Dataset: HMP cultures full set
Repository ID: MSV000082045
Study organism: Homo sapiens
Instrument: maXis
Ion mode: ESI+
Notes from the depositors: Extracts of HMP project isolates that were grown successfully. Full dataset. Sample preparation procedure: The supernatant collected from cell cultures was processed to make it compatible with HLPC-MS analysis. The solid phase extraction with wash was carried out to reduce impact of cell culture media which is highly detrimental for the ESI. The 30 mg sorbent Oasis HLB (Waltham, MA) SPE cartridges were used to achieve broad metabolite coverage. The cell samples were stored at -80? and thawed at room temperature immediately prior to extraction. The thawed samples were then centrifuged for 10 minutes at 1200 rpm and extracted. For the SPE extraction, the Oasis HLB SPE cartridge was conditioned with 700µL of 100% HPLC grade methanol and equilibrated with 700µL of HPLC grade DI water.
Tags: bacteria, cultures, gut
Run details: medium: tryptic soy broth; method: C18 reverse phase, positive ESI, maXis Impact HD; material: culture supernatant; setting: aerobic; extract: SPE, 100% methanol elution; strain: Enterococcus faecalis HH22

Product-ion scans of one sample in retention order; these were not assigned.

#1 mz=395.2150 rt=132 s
[83.0498 , 6; 86.0876 , 46; 110.0637 , 100; 120.0736 , 11; 129.0952 , 9; 136.0668 , 5; 155.0878 , 40; 156.0856 , 8; 176.0757 , 7; 199.1047 , 10; 217.1151 , 50; 218.1209 , 12; 221.0998 , 8; 225.1309 , 6; 233.1594 , 7; 239.1321 , 6; 248.1127 , 5; 249.0940 , 21; 251.1417 , 6; 266.1223 , 46; 267.1302 , 6; 287.1623 , 10; 296.1597 , 12; 314.1701 , 36; 315.1715 , 13; 328.1318 , 10; 363.1730 , 18; 386.2094 , 7]

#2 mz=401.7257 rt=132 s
[84.0722 , 35; 101.0630 , 3; 101.0993 , 4; 115.0796 , 4; 129.0963 , 12; 130.0434 , 9; 136.0699 , 15; 147.0708 , 36; 155.1123 , 4; 181.1301 , 6; 182.1232 , 4; 183.1430 , 6; 197.1254 , 4; 200.1354 , 3; 227.0992 , 13; 233.1254 , 4; 244.1259 , 100; 245.1295 , 12; 261.1206 , 9; 264.1672 , 2; 266.1689 , 3; 271.2086 , 3; 281.1978 , 6; 282.1850 , 3; 299.2052 , 26; 300.2077 , 4; 396.2575 , 12; 397.2621 , 3]

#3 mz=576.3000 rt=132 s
[84.0355 , 6; 101.0633 , 6; 110.0643 , 33; 120.0738 , 12; 155.0871 , 25; 166.0571 , 6; 195.1110 , 6; 207.1201 , 9; 213.1189 , 10; 217.1132 , 38; 226.1141 , 10; 235.1138 , 20; 245.1251 , 22; 249.0951 , 10; 266.1216 , 26; 314.1680 , 100; 315.1695 , 24; 331.1584 , 20; 350.1366 , 6; 363.1740 , 16; 405.7170 , 6; 419.7174 , 26; 420.2198 , 13; 428.2125 , 18; 468.2475 , 13; 500.2335 , 7; 573.3162 , 7; 576.2988 , 58]

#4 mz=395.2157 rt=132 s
[86.0874 , 38; 87.0895 , 6; 101.0638 , 6; 110.0637 , 100; 111.0680 , 8; 120.0737 , 12; 123.0460 , 7; 133.0543 , 7; 155.0872 , 41; 156.0898 , 7; 173.0838 , 7; 181.0915 , 9; 187.1361 , 6; 217.1137 , 56; 218.1129 , 8; 221.0997 , 14; 233.1682 , 7; 239.1299 , 6; 248.1101 , 6; 249.0997 , 13; 266.1212 , 63; 267.1304 , 10; 314.1726 , 41; 315.1725 , 11; 328.1315 , 8; 345.1592 , 7; 363.1740 , 10; 386.2103 , 9]

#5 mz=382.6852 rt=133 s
[84.0361 , 18; 84.0716 , 12; 102.0479 , 16; 110.0640 , 26; 120.0726 , 7; 129.0953 , 9; 147.1077 , 16; 155.0879 , 11; 167.0765 , 43; 173.0883 , 8; 185.0879 , 15; 195.0721 , 28; 196.0568 , 35; 213.0819 , 8; 217.1268 , 23; 226.1527 , 9; 244.1631 , 100; 245.1653 , 11; 259.0715 , 27; 266.1224 , 8; 277.0834 , 12; 315.1518 , 15; 318.1611 , 8; 341.6801 , 31; 342.1805 , 12; 350.6872 , 11; 363.1755 , 26; 363.6779 , 9]

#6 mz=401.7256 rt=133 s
[84.0721 , 48; 86.0887 , 10; 101.0992 , 6; 129.0956 , 21; 130.0431 , 15; 136.0694 , 23; 147.0709 , 42; 155.1141 , 10; 181.1287 , 6; 182.1276 , 5; 183.1080 , 5; 183.1421 , 6; 197.1249 , 4; 200.1326 , 4; 217.1163 , 7; 219.1303 , 5; 226.1159 , 4; 227.0999 , 16; 233.1262 , 6; 244.1265 , 100; 245.1276 , 8; 261.1219 , 8; 268.1590 , 3; 281.1950 , 6; 299.2062 , 22; 300.2092 , 4; 396.2580 , 12; 397.2630 , 4]

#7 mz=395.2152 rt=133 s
[84.0358 , 9; 86.0882 , 32; 87.0883 , 10; 101.0626 , 11; 102.0468 , 11; 110.0638 , 80; 116.0617 , 9; 120.0742 , 9; 136.0706 , 13; 155.0857 , 56; 187.1395 , 10; 199.1053 , 18; 211.1432 , 9; 215.1391 , 15; 217.1153 , 100; 235.1121 , 11; 249.0893 , 20; 250.0990 , 11; 266.1207 , 82; 267.1270 , 13; 287.1601 , 12; 296.1577 , 36; 314.1701 , 65; 329.1529 , 9; 339.2003 , 19; 345.1680 , 9; 363.1741 , 26; 386.2069 , 18]

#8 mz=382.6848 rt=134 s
[84.0351 , 19; 84.0722 , 9; 86.0878 , 10; 102.0469 , 20; 110.0637 , 17; 129.0968 , 9; 130.0793 , 8; 147.1064 , 13; 167.0768 , 39; 173.0871 , 16; 178.0443 , 7; 185.0883 , 13; 195.0722 , 22; 196.0564 , 36; 213.0828 , 8; 217.1272 , 20; 244.1623 , 100; 245.1261 , 8; 245.1663 , 11; 259.0722 , 31; 266.1187 , 8; 277.0822 , 13; 315.1494 , 12; 341.6795 , 31; 342.1812 , 12; 350.6849 , 12; 363.1761 , 19; 363.6797 , 11]

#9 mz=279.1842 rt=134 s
[84.0366 , 8; 84.0721 , 36; 86.0879 , 18; 87.0450 , 2; 93.0336 , 3; 116.0636 , 100; 117.0670 , 7; 117.0962 , 3; 126.1281 , 2; 129.0952 , 61; 130.0952 , 4; 138.1156 , 2; 155.1161 , 3; 171.1194 , 2; 183.1463 , 7; 185.1629 , 3; 186.1662 , 2; 187.1379 , 2; 195.1064 , 3; 199.1487 , 3; 208.1551 , 3; 210.1586 , 4; 212.1359 , 4; 227.1407 , 4; 230.1468 , 26; 231.1386 , 2; 256.1642 , 12; 257.1658 , 4]

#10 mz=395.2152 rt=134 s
[83.0508 , 9; 84.0367 , 9; 84.0712 , 15; 86.0876 , 42; 110.0643 , 100; 116.0652 , 14; 120.0739 , 9; 129.0955 , 11; 136.0715 , 14; 155.0872 , 31; 176.0769 , 9; 181.0907 , 8; 187.1362 , 7; 199.1067 , 15; 207.1001 , 8; 213.1167 , 7; 217.1158 , 54; 218.1183 , 10; 244.1262 , 10; 244.1607 , 8; 248.1132 , 8; 249.0920 , 25; 266.1218 , 67; 267.1268 , 10; 288.1614 , 7; 296.1597 , 25; 314.1711 , 56; 363.1793 , 11]

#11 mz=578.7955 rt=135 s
[84.0364 , 7; 84.0721 , 8; 86.0876 , 12; 110.0651 , 12; 120.0733 , 12; 129.1004 , 6; 139.0810 , 20; 155.0849 , 6; 167.0767 , 16; 209.0886 , 24; 217.1151 , 100; 218.1186 , 11; 226.1160 , 23; 235.1167 , 6; 243.1422 , 10; 245.1268 , 13; 266.1246 , 10; 314.1693 , 33; 331.1605 , 13; 337.1505 , 11; 419.7187 , 6; 428.2126 , 9; 429.2171 , 7; 519.2643 , 7; 575.2829 , 16; 576.2877 , 20; 576.8004 , 12; 578.7937 , 86]

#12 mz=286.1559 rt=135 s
[84.0354 , 41; 86.0873 , 81; 87.0459 , 19; 87.0902 , 14; 95.0480 , 10; 98.0528 , 11; 102.0470 , 13; 106.0429 , 16; 110.0678 , 10; 115.0791 , 11; 116.0647 , 21; 120.0741 , 28; 129.0637 , 9; 143.1119 , 10; 170.1131 , 14; 197.1272 , 35; 198.1327 , 11; 201.1185 , 11; 212.1290 , 9; 213.0821 , 54; 213.1702 , 9; 214.0865 , 19; 215.1362 , 100; 216.1396 , 10; 225.1197 , 16; 230.1155 , 10; 243.1308 , 68; 256.1544 , 11]

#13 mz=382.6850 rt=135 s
[84.0356 , 40; 84.0723 , 23; 86.0889 , 27; 101.0643 , 18; 102.0468 , 36; 110.0642 , 100; 116.0639 , 19; 129.0957 , 17; 130.0808 , 18; 147.1041 , 17; 155.0879 , 41; 167.0783 , 39; 173.0884 , 33; 183.1441 , 18; 195.0746 , 35; 196.0576 , 19; 207.1227 , 15; 217.1190 , 32; 235.1142 , 16; 244.1636 , 83; 259.0751 , 20; 259.1319 , 21; 266.1207 , 35; 296.1595 , 30; 315.1524 , 51; 341.6808 , 43; 363.1789 , 46; 363.6773 , 37]

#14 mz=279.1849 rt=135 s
[82.0554 , 10; 84.0377 , 35; 84.0714 , 20; 86.0872 , 43; 97.0329 , 11; 101.0662 , 10; 102.0353 , 10; 104.0429 , 15; 110.0624 , 14; 116.0636 , 100; 129.0950 , 42; 130.0997 , 13; 132.0704 , 18; 147.0365 , 11; 175.0840 , 15; 183.0986 , 15; 201.1176 , 20; 207.1107 , 11; 211.1390 , 10; 212.1362 , 10; 213.1194 , 11; 226.1453 , 10; 230.1451 , 29; 233.1618 , 13; 252.1042 , 20; 256.1653 , 19; 264.1349 , 10; 270.1740 , 11]

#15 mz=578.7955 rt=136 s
[84.0347 , 12; 86.0895 , 20; 110.0639 , 32; 120.0734 , 39; 129.0970 , 12; 139.0798 , 16; 155.0875 , 20; 167.0765 , 12; 209.0895 , 18; 216.0936 , 12; 217.0827 , 13; 217.1174 , 100; 218.1208 , 19; 226.1157 , 24; 235.1151 , 21; 245.1252 , 30; 266.1210 , 18; 314.1668 , 70; 315.1670 , 14; 331.1574 , 29; 419.7193 , 19; 428.2116 , 24; 429.2134 , 19; 468.2444 , 19; 575.2809 , 56; 576.2911 , 87; 576.7979 , 24; 578.7961 , 86]

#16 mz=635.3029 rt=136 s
[101.0646 , 4; 118.0813 , 5; 119.0419 , 5; 136.0693 , 100; 137.0735 , 6; 147.0386 , 4; 181.0931 , 35; 182.0955 , 5; 202.0803 , 4; 209.0892 , 13; 215.1363 , 77; 216.1385 , 8; 217.1201 , 3; 241.0767 , 3; 258.0712 , 5; 258.1055 , 4; 275.1008 , 7; 292.1252 , 32; 293.1306 , 7; 294.1304 , 3; 326.1710 , 17; 327.1703 , 4; 341.1783 , 3; 344.1781 , 23; 421.1704 , 59; 422.1740 , 12; 618.2853 , 3; 635.2997 , 28]

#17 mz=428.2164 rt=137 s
[84.0357 , 33; 86.0874 , 44; 101.0642 , 21; 110.0643 , 39; 148.0809 , 17; 155.0876 , 17; 166.0553 , 20; 183.1435 , 21; 199.1064 , 11; 207.1218 , 13; 211.1397 , 27; 217.1154 , 40; 235.1191 , 14; 252.0781 , 23; 266.1225 , 20; 269.1049 , 59; 296.1569 , 26; 314.1718 , 13; 316.1862 , 12; 318.1563 , 10; 324.6544 , 15; 366.1712 , 14; 380.1710 , 100; 380.6743 , 37; 381.1705 , 11; 397.1649 , 19; 419.7140 , 10; 422.2128 , 11]

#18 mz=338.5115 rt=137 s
[83.0516 , 7; 84.0357 , 11; 84.0719 , 52; 102.0473 , 10; 104.0450 , 18; 110.0637 , 100; 111.0653 , 8; 115.0786 , 9; 116.0641 , 13; 120.0742 , 12; 129.0955 , 27; 130.0809 , 19; 136.0693 , 9; 139.1160 , 8; 147.1074 , 37; 181.1286 , 7; 184.1037 , 15; 217.1301 , 15; 226.1237 , 21; 226.1507 , 12; 240.1236 , 23; 244.1624 , 90; 245.1292 , 8; 245.1643 , 18; 266.1613 , 10; 274.1508 , 11; 298.1510 , 16; 312.1508 , 10]

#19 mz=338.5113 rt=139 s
[83.0516 , 7; 84.0357 , 7; 84.0724 , 57; 86.0877 , 8; 93.0365 , 9; 104.0452 , 17; 110.0644 , 97; 116.0636 , 35; 120.0745 , 15; 129.0963 , 30; 130.0799 , 17; 136.0688 , 17; 147.1073 , 25; 155.0889 , 7; 184.1034 , 8; 198.1018 , 10; 217.1293 , 13; 226.1262 , 20; 226.1553 , 8; 240.1217 , 10; 244.1639 , 100; 245.1483 , 7; 245.1680 , 11; 248.1409 , 9; 266.1555 , 8; 274.1489 , 18; 298.1527 , 15; 312.1498 , 13]

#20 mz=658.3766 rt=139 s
[84.0346 , 16; 86.0879 , 22; 101.0628 , 13; 147.0694 , 17; 159.0865 , 55; 169.0712 , 26; 170.0551 , 19; 184.1056 , 16; 185.0901 , 15; 197.1241 , 15; 212.1004 , 15; 215.1347 , 74; 229.1534 , 17; 230.1095 , 21; 294.1210 , 42; 316.1833 , 19; 325.1903 , 13; 328.2220 , 34; 398.1815 , 37; 426.2314 , 15; 444.2451 , 100; 445.2487 , 25; 448.1809 , 21; 513.2089 , 20; 545.2301 , 25; 640.3676 , 13; 641.3611 , 14; 658.3784 , 88]

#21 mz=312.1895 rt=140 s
[83.0402 , 5; 84.0331 , 8; 102.0447 , 5; 110.0724 , 6; 112.0820 , 5; 116.0656 , 6; 120.0732 , 12; 122.0885 , 19; 129.0920 , 5; 130.0427 , 5; 136.0683 , 6; 137.0642 , 7; 139.1172 , 84; 140.1193 , 14; 141.1017 , 9; 153.0967 , 11; 167.1133 , 44; 167.1504 , 7; 168.1140 , 6; 183.1199 , 16; 185.0879 , 5; 195.1091 , 100; 196.1086 , 13; 211.1415 , 8; 272.1327 , 11; 284.1965 , 11; 310.2069 , 25; 312.1906 , 5]

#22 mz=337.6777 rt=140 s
[84.0363 , 5; 110.0644 , 3; 115.0794 , 3; 130.0439 , 12; 136.0700 , 7; 143.1123 , 71; 144.1147 , 5; 147.0712 , 17; 171.1080 , 18; 226.1226 , 2; 227.0997 , 11; 233.1254 , 16; 244.1262 , 100; 245.1289 , 10; 261.1201 , 13; 262.1245 , 2; 268.1632 , 4]

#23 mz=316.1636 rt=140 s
[84.0364 , 8; 84.0726 , 6; 86.0889 , 6; 101.0614 , 4; 104.0455 , 16; 112.0802 , 19; 120.0739 , 11; 129.0955 , 14; 130.0431 , 6; 140.0755 , 7; 141.0969 , 6; 153.0600 , 4; 157.1010 , 5; 183.1191 , 19; 185.0887 , 4; 188.0901 , 16; 195.0715 , 10; 200.1473 , 23; 202.0858 , 4; 213.0820 , 23; 227.1094 , 13; 229.1509 , 31; 230.1555 , 5; 240.1362 , 6; 255.1063 , 11; 272.1324 , 100; 273.1353 , 11; 292.1624 , 6]

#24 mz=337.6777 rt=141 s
[84.0356 , 7; 86.0884 , 2; 110.0626 , 6; 115.0806 , 3; 120.0731 , 4; 129.0963 , 2; 130.0435 , 13; 136.0687 , 10; 143.1122 , 68; 144.1149 , 5; 147.0709 , 21; 171.1080 , 17; 226.1215 , 5; 227.1000 , 10; 228.1016 , 2; 233.1259 , 18; 244.1257 , 100; 244.1635 , 7; 245.1280 , 13; 246.1290 , 2; 261.1219 , 14; 268.1647 , 7; 330.1774 , 2]

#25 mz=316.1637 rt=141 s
[84.0365 , 23; 84.0713 , 18; 86.0875 , 32; 87.0900 , 7; 101.0620 , 9; 102.0447 , 12; 104.0455 , 21; 112.0809 , 14; 120.0742 , 12; 129.0952 , 35; 130.0444 , 18; 132.0941 , 8; 140.0745 , 6; 147.0663 , 7; 175.0851 , 7; 180.1065 , 7; 183.1209 , 11; 185.0891 , 9; 188.0890 , 19; 200.1455 , 36; 203.0790 , 7; 227.1098 , 21; 229.1510 , 23; 240.1367 , 12; 255.1057 , 10; 272.1331 , 100; 273.1359 , 14; 292.1527 , 6]

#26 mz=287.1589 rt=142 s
[86.0889 , 13; 88.0298 , 3; 98.0552 , 3; 106.0422 , 3; 112.0789 , 12; 113.0643 , 5; 116.0642 , 100; 117.0654 , 3; 120.0739 , 17; 127.0803 , 23; 129.1088 , 3; 142.0912 , 33; 155.0774 , 10; 156.0852 , 5; 157.1022 , 5; 169.1041 , 23; 170.0568 , 3; 170.1051 , 3; 172.1091 , 3; 186.1312 , 18; 187.1313 , 4; 197.0956 , 4; 214.1262 , 55; 215.1268 , 8; 216.1343 , 4; 217.1339 , 3; 245.1300 , 3; 263.1299 , 3]

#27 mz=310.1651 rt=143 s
[84.0726 , 18; 104.0452 , 80; 105.0465 , 4; 106.0414 , 4; 116.0645 , 3; 120.0738 , 18; 129.0963 , 11; 130.0792 , 14; 147.1076 , 17; 199.1122 , 4; 217.1293 , 18; 218.1333 , 3; 226.1513 , 8; 244.1629 , 100; 245.1293 , 13; 245.1477 , 13; 246.1244 , 2; 286.1638 , 9; 300.1691 , 3; 310.1676 , 4]

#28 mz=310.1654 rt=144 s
[84.0720 , 19; 104.0452 , 83; 105.0485 , 6; 106.0402 , 3; 116.0651 , 3; 120.0732 , 18; 129.0946 , 8; 130.0475 , 3; 130.0811 , 11; 147.1073 , 15; 199.1138 , 5; 201.1024 , 2; 206.0993 , 2; 217.1292 , 14; 218.1314 , 4; 226.1535 , 8; 227.1366 , 3; 244.1626 , 100; 245.1266 , 15; 245.1646 , 15; 279.1127 , 3; 286.1621 , 8; 300.1681 , 3; 310.1660 , 3]

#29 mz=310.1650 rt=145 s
[84.0386 , 7; 104.0448 , 94; 105.0444 , 5; 106.0420 , 15; 115.0780 , 8; 116.0659 , 11; 120.0725 , 22; 129.0979 , 7; 130.0420 , 11; 130.0846 , 12; 147.1069 , 7; 148.1100 , 11; 155.1149 , 10; 157.1197 , 6; 196.1101 , 6; 199.1124 , 22; 201.1168 , 6; 206.1024 , 8; 211.0356 , 5; 217.1289 , 22; 244.1623 , 100; 245.1209 , 11; 245.1484 , 19; 245.1648 , 23; 251.1172 , 22; 279.1121 , 10; 286.1697 , 10; 300.1730 , 10]

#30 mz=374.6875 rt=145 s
[84.0361 , 6; 84.0724 , 7; 102.0470 , 8; 104.0453 , 10; 120.0738 , 5; 122.0535 , 4; 129.0962 , 5; 130.0795 , 6; 140.0640 , 3; 147.1072 , 12; 167.0767 , 67; 168.0791 , 6; 185.0878 , 34; 186.0903 , 4; 215.0818 , 14; 217.1300 , 17; 226.1523 , 8; 233.0923 , 45; 234.0943 , 4; 243.0770 , 6; 244.1627 , 100; 245.1462 , 15; 261.0882 , 4; 340.1305 , 3]

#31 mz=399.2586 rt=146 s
[84.0361 , 3; 86.0880 , 9; 113.0628 , 2; 116.0624 , 4; 143.1121 , 9; 155.0742 , 2; 169.0550 , 2; 171.1083 , 7; 183.1448 , 14; 215.1357 , 6; 229.1513 , 100; 230.1533 , 12; 238.1175 , 4; 266.1107 , 30; 267.1142 , 3; 284.1932 , 2; 286.1750 , 3; 351.2012 , 25; 352.2045 , 5; 379.1994 , 3]

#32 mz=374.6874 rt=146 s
[84.0357 , 5; 84.0725 , 6; 102.0475 , 7; 104.0455 , 8; 120.0747 , 5; 122.0533 , 3; 129.0958 , 6; 130.0803 , 4; 140.0654 , 2; 147.1075 , 11; 167.0770 , 61; 168.0789 , 5; 185.0881 , 30; 215.0816 , 12; 217.1303 , 16; 226.1516 , 7; 233.0925 , 40; 234.0946 , 3; 235.0891 , 2; 243.0774 , 5; 244.1626 , 100; 245.1472 , 13; 261.0875 , 4; 340.1318 , 4]

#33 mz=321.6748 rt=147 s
[84.0359 , 37; 86.0869 , 62; 101.0643 , 10; 102.0458 , 10; 115.0785 , 38; 116.0640 , 6; 118.0802 , 9; 120.0737 , 22; 143.1122 , 100; 144.1145 , 8; 166.0818 , 4; 171.1128 , 5; 183.1058 , 10; 184.0681 , 5; 195.0701 , 5; 198.1230 , 9; 199.1233 , 6; 214.1153 , 5; 219.1445 , 8; 223.0872 , 5; 226.1142 , 36; 229.1136 , 10; 230.1169 , 5; 241.0768 , 5; 244.1632 , 5; 258.1049 , 7; 284.1284 , 5; 310.1343 , 5]

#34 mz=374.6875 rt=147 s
[84.0360 , 15; 84.0720 , 8; 86.0876 , 8; 94.0564 , 2; 102.0471 , 13; 104.0449 , 10; 116.0639 , 3; 120.0743 , 11; 129.0954 , 9; 130.0799 , 8; 140.0648 , 6; 147.1075 , 19; 167.0761 , 75; 168.0810 , 6; 185.0880 , 41; 215.0830 , 11; 217.1294 , 16; 226.1505 , 8; 227.1348 , 3; 233.0910 , 40; 234.0954 , 4; 242.1479 , 3; 243.0754 , 8; 244.1621 , 100; 245.1317 , 12; 245.1659 , 14; 261.0859 , 4; 340.1354 , 4]

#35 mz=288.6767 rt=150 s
[83.0517 , 2; 86.0878 , 30; 95.0525 , 2; 110.0639 , 100; 111.0666 , 6; 116.0636 , 95; 117.0669 , 5; 138.0609 , 5; 161.1044 , 4; 178.1295 , 23; 183.1434 , 4; 206.1258 , 3; 211.1397 , 3; 223.1520 , 43; 224.1555 , 5; 251.1472 , 57; 252.1505 , 9]

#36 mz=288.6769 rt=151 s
[86.0881 , 28; 95.0520 , 3; 110.0638 , 100; 111.0668 , 5; 116.0637 , 98; 117.0671 , 5; 138.0597 , 4; 161.1046 , 5; 178.1296 , 18; 183.1454 , 4; 206.1252 , 3; 211.1406 , 2; 223.1523 , 43; 224.1550 , 6; 251.1476 , 57; 252.1498 , 8]

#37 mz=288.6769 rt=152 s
[83.0501 , 3; 86.0882 , 28; 93.0360 , 3; 95.0523 , 3; 110.0641 , 100; 111.0659 , 6; 116.0637 , 76; 117.0659 , 4; 138.0580 , 4; 161.1054 , 3; 178.1302 , 20; 179.1324 , 3; 183.1446 , 2; 206.1243 , 6; 217.1548 , 3; 223.1510 , 48; 224.1554 , 4; 234.1197 , 3; 251.1475 , 39; 252.1524 , 4]

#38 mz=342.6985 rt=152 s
[86.0876 , 100; 87.0474 , 4; 87.0904 , 7; 102.0462 , 8; 116.0637 , 6; 133.0530 , 22; 183.1436 , 5; 185.1594 , 26; 197.1250 , 6; 199.1765 , 6; 211.1411 , 9; 213.0824 , 38; 213.1586 , 15; 214.0885 , 5; 214.1448 , 11; 215.1350 , 45; 216.1409 , 5; 225.1217 , 3; 229.1514 , 18; 230.1099 , 50; 231.1078 , 5; 231.1665 , 5; 243.1311 , 88; 244.1345 , 7; 245.1868 , 4; 328.2238 , 5; 338.2061 , 3; 340.1873 , 3]

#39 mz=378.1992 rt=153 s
[86.0882 , 100; 87.0462 , 9; 115.0808 , 12; 116.0634 , 8; 120.0739 , 8; 125.0626 , 7; 131.0750 , 7; 132.0945 , 12; 157.0548 , 15; 167.0755 , 27; 173.1218 , 10; 175.0676 , 17; 183.1428 , 8; 184.1040 , 20; 195.0712 , 7; 201.1187 , 6; 203.0634 , 18; 212.0997 , 74; 213.1014 , 6; 229.1520 , 83; 230.1542 , 6; 244.1256 , 15; 267.1351 , 7; 309.1413 , 16; 316.1481 , 18; 322.1253 , 10; 325.1846 , 6; 354.1652 , 8]

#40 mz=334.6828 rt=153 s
[86.0880 , 40; 87.0468 , 2; 87.0918 , 2; 88.0305 , 10; 115.0805 , 2; 125.0641 , 12; 132.0965 , 4; 139.0808 , 3; 141.0977 , 10; 156.0969 , 17; 166.0828 , 2; 167.0772 , 17; 183.1084 , 4; 183.1449 , 7; 184.1020 , 15; 195.0721 , 7; 201.1200 , 100; 202.1224 , 11; 212.0996 , 57; 213.1024 , 7; 229.1152 , 9; 229.1520 , 50; 230.1530 , 6; 239.1337 , 3; 264.1327 , 2; 267.1332 , 3; 309.1431 , 11; 326.1700 , 5]

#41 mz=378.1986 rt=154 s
[84.0360 , 18; 86.0871 , 100; 87.0485 , 13; 87.0923 , 10; 101.0649 , 9; 115.0805 , 21; 132.0977 , 10; 157.0549 , 20; 167.0762 , 27; 169.1325 , 10; 173.1233 , 14; 175.0683 , 25; 183.1442 , 55; 184.1034 , 17; 184.1518 , 11; 194.1166 , 12; 195.0719 , 15; 203.0614 , 26; 211.1417 , 28; 212.0965 , 72; 212.1395 , 15; 229.1518 , 99; 233.1596 , 15; 263.1351 , 38; 290.1445 , 11; 309.1444 , 27; 325.1882 , 10; 376.2242 , 16]

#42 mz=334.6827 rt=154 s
[86.0880 , 49; 88.0298 , 6; 98.0168 , 3; 115.0814 , 4; 120.0708 , 5; 125.0652 , 12; 132.0960 , 3; 139.0815 , 4; 141.0961 , 11; 155.1134 , 4; 156.0965 , 22; 166.0826 , 3; 167.0752 , 16; 183.1092 , 6; 183.1439 , 5; 184.1030 , 11; 195.0728 , 10; 201.1193 , 100; 202.1213 , 11; 212.0992 , 61; 213.1016 , 4; 229.1135 , 14; 229.1523 , 48; 230.1544 , 6; 239.1353 , 5; 264.1318 , 5; 309.1467 , 10; 326.1728 , 5]

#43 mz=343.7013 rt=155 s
[86.0878 , 35; 110.0643 , 5; 112.0787 , 11; 116.0627 , 15; 120.0733 , 14; 127.0797 , 6; 129.0970 , 5; 140.0755 , 6; 142.0922 , 23; 155.0786 , 12; 156.0892 , 15; 164.0742 , 6; 169.1030 , 19; 179.0883 , 5; 183.1443 , 9; 185.1618 , 11; 186.1321 , 8; 187.1403 , 5; 197.0965 , 11; 213.1535 , 7; 214.1266 , 32; 215.1330 , 8; 217.1276 , 10; 225.0908 , 6; 229.1503 , 100; 230.1514 , 19; 243.1277 , 11; 311.1827 , 8]

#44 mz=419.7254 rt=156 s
[86.0872 , 6; 116.0646 , 4; 120.0769 , 4; 127.0799 , 9; 133.0567 , 3; 155.0755 , 24; 156.0786 , 3; 183.1458 , 14; 184.1510 , 2; 213.0839 , 10; 217.1283 , 23; 218.1338 , 4; 230.1103 , 100; 231.1119 , 11; 240.1638 , 3; 245.1243 , 14; 252.1326 , 11; 268.1676 , 2; 302.1468 , 3; 337.2224 , 31; 338.2232 , 7; 342.1774 , 3; 365.2173 , 24; 366.2183 , 8; 367.2244 , 2; 399.1997 , 11; 400.2048 , 2]

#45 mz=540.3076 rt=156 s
[86.0883 , 14; 98.0518 , 3; 101.0633 , 3; 126.0490 , 6; 141.0964 , 9; 155.1134 , 11; 169.1304 , 3; 183.1076 , 8; 183.1450 , 11; 195.1096 , 6; 200.1352 , 77; 201.1396 , 7; 211.1409 , 10; 215.1355 , 100; 216.1387 , 7; 228.1311 , 21; 230.1098 , 3; 294.1778 , 4; 308.1941 , 8; 312.1886 , 3; 316.1840 , 8; 319.6768 , 3; 373.7117 , 3; 391.2353 , 4; 409.2425 , 7; 417.7394 , 11; 418.2388 , 3; 537.3011 , 7]

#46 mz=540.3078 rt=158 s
[84.0362 , 5; 86.0874 , 19; 87.0466 , 4; 120.0752 , 3; 126.0489 , 4; 141.0958 , 9; 155.1130 , 18; 183.1096 , 7; 183.1454 , 15; 195.1086 , 7; 200.1355 , 67; 201.1200 , 7; 201.1390 , 9; 211.1411 , 7; 215.1355 , 100; 216.1374 , 8; 228.1325 , 17; 229.1345 , 4; 230.1107 , 4; 294.1805 , 6; 308.1933 , 7; 316.1865 , 11; 325.1834 , 5; 391.2294 , 5; 409.2431 , 8; 417.7354 , 16; 418.2329 , 5; 537.3025 , 9]

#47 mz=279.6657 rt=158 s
[84.0345 , 3; 86.0885 , 13; 98.0551 , 5; 103.0468 , 6; 116.0659 , 5; 117.0973 , 3; 120.0739 , 100; 121.0767 , 11; 126.0483 , 7; 132.0996 , 3; 135.9980 , 3; 166.0819 , 12; 167.1077 , 6; 168.1156 , 4; 169.1316 , 15; 171.1439 , 29; 171.1770 , 3; 172.1460 , 6; 180.0975 , 7; 181.0985 , 5; 183.1267 , 26; 195.1149 , 4; 197.1238 , 9; 198.1302 , 3; 199.1395 , 40; 232.1138 , 3; 263.1347 , 14; 264.1374 , 4]

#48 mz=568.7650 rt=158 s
[86.0874 , 29; 102.0458 , 10; 124.0678 , 6; 127.0793 , 23; 141.0970 , 17; 155.0761 , 25; 169.0939 , 12; 186.1203 , 100; 187.1214 , 13; 201.1194 , 26; 214.1166 , 36; 215.1325 , 11; 229.1511 , 7; 230.1120 , 31; 256.1241 , 10; 266.1478 , 10; 284.1218 , 35; 285.1237 , 7; 299.0982 , 13; 312.1544 , 15; 330.1647 , 10; 397.2068 , 13; 413.2203 , 40; 413.7151 , 7; 428.1431 , 13; 429.2334 , 6; 496.2745 , 18; 527.2124 , 9]

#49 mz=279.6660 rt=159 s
[83.0419 , 5; 86.0900 , 20; 87.0858 , 5; 103.0466 , 4; 120.0742 , 100; 121.0786 , 8; 123.0383 , 6; 132.0659 , 4; 139.9964 , 6; 150.0862 , 6; 161.0633 , 4; 163.0446 , 7; 166.0825 , 40; 169.1277 , 12; 171.1442 , 35; 182.1017 , 7; 182.9775 , 5; 183.1268 , 23; 191.0905 , 6; 195.1117 , 7; 199.1401 , 42; 200.1412 , 10; 244.0940 , 6; 263.1332 , 7; 263.1715 , 7; 264.1482 , 6; 272.1214 , 5; 273.0422 , 4]

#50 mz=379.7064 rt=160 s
[84.0358 , 17; 102.0469 , 50; 118.0797 , 100; 120.0751 , 27; 141.0967 , 11; 143.1120 , 47; 169.0921 , 15; 169.1275 , 10; 171.1074 , 49; 183.1098 , 13; 194.1178 , 8; 197.1246 , 8; 199.1036 , 33; 217.1302 , 91; 218.1329 , 10; 227.0990 , 62; 228.1034 , 7; 229.1140 , 29; 244.1280 , 8; 245.1260 , 63; 246.1294 , 12; 247.1237 , 8; 268.1619 , 49; 316.1640 , 11; 326.1688 , 20; 344.1808 , 86; 345.1848 , 9; 374.1673 , 8]

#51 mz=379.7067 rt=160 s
[84.0367 , 21; 86.0880 , 10; 102.0475 , 51; 118.0792 , 100; 120.0726 , 37; 141.0965 , 13; 143.1115 , 68; 169.0928 , 15; 169.1308 , 11; 171.1096 , 43; 172.1102 , 9; 183.1064 , 19; 194.1173 , 8; 197.1269 , 14; 199.1036 , 29; 217.1305 , 98; 218.1359 , 11; 227.0995 , 45; 228.1029 , 10; 229.1152 , 36; 245.1257 , 69; 246.1293 , 13; 268.1637 , 53; 326.1700 , 18; 342.1816 , 8; 344.1802 , 61; 345.1867 , 22; 374.1725 , 8]
